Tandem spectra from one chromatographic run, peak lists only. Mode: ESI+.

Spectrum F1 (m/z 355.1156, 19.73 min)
m/z	Height
73.0503	454
91.0526	203
165.0610	273
165.0768	273
189.0705	73
250.9557	253
250.9703	337
251.0602	253
266.9906	130
266.9982	999
267.0062	434
319.1037	380
323.0906	287
337.1788	195
337.1995	488

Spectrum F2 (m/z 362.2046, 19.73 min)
m/z	Height
72.0848	29
81.0653	31
137.0670	86
166.1034	58
180.0789	122
203.0923	97
291.1701	77
291.1978	58
316.1208	40
362.2063	999

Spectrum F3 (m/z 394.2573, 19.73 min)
m/z	Height
151.0315	17
335.1915	103
394.2560	999

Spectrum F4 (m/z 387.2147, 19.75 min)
m/z	Height
77.0367	160
131.0417	70
151.1156	75
247.1644	455
267.0708	149
277.2187	152
299.9577	105
349.1493	284
351.1656	999
367.1549	876
367.1775	58
369.1663	995
369.1822	439

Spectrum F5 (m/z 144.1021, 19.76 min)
m/z	Height
55.9374	405
56.9678	409
57.9337	137
57.9444	138
58.9451	277
84.9606	999
91.0554	603
98.0904	716
115.0505	581
128.0527	409
142.0626	430

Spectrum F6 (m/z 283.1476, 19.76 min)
m/z	Height
57.0756	299
67.0559	41
79.0589	264
213.8863	326
239.1201	77
255.1586	79
268.1249	324
283.1518	999

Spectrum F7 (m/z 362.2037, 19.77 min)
m/z	Height
90.0573	33
137.0669	20
291.1978	177
302.1544	60
362.2076	999

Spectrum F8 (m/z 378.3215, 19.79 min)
m/z	Height
72.0776	12
181.0613	57
185.0615	19
189.0851	39
200.0787	80
209.0962	61
217.0777	42
218.0759	125
261.2197	68
288.0574	48
322.2095	253
340.2193	999
342.2026	78
358.2075	200
358.2235	53
358.2462	80

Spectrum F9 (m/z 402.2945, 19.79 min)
m/z	Height
56.0521	101
72.0821	573
86.0978	752
120.0814	444
148.0682	164
152.1012	500
152.1077	999
154.1254	251
160.1277	512
160.1380	342
186.0865	829
186.0938	737
187.1099	554
303.1411	940
310.1198	951
384.2044	265

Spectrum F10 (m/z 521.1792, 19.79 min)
m/z	Height
107.0907	589
109.0662	446
137.0612	999
175.0825	282
194.0857	793
283.0436	718
295.1655	244
341.2752	526
362.2507	812
365.1090	815
371.2002	548

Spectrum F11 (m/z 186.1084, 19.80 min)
m/z	Height
55.0603	169
55.9378	124
55.9565	249
56.9438	251
56.9661	999
66.9851	321
67.0551	238
68.9657	35
70.0717	35
71.9548	633
77.0360	73
84.9592	345
91.0527	159
93.0005	200
97.9637	473
110.9676	44
110.9765	219
117.0488	90
119.0152	45
120.9940	137
123.0033	46
131.0782	48
132.9981	336
135.0083	821
147.0108	429
147.0457	202
153.0135	51
153.0256	154
167.0333	54
167.0452	107
177.0147	55

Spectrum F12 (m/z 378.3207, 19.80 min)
m/z	Height
67.0536	40
77.0341	14
81.0329	111
152.0966	20
181.1230	89
199.0650	70
213.0936	48
260.1272	106
302.1739	57
304.1807	29
304.1935	144
324.2007	89
340.2158	999
353.2076	31
358.2249	93
360.2096	31

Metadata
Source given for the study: vinegar
Acquired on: Agilent 5977B,  TripleTOF5600
Material: commercial vinegar
Data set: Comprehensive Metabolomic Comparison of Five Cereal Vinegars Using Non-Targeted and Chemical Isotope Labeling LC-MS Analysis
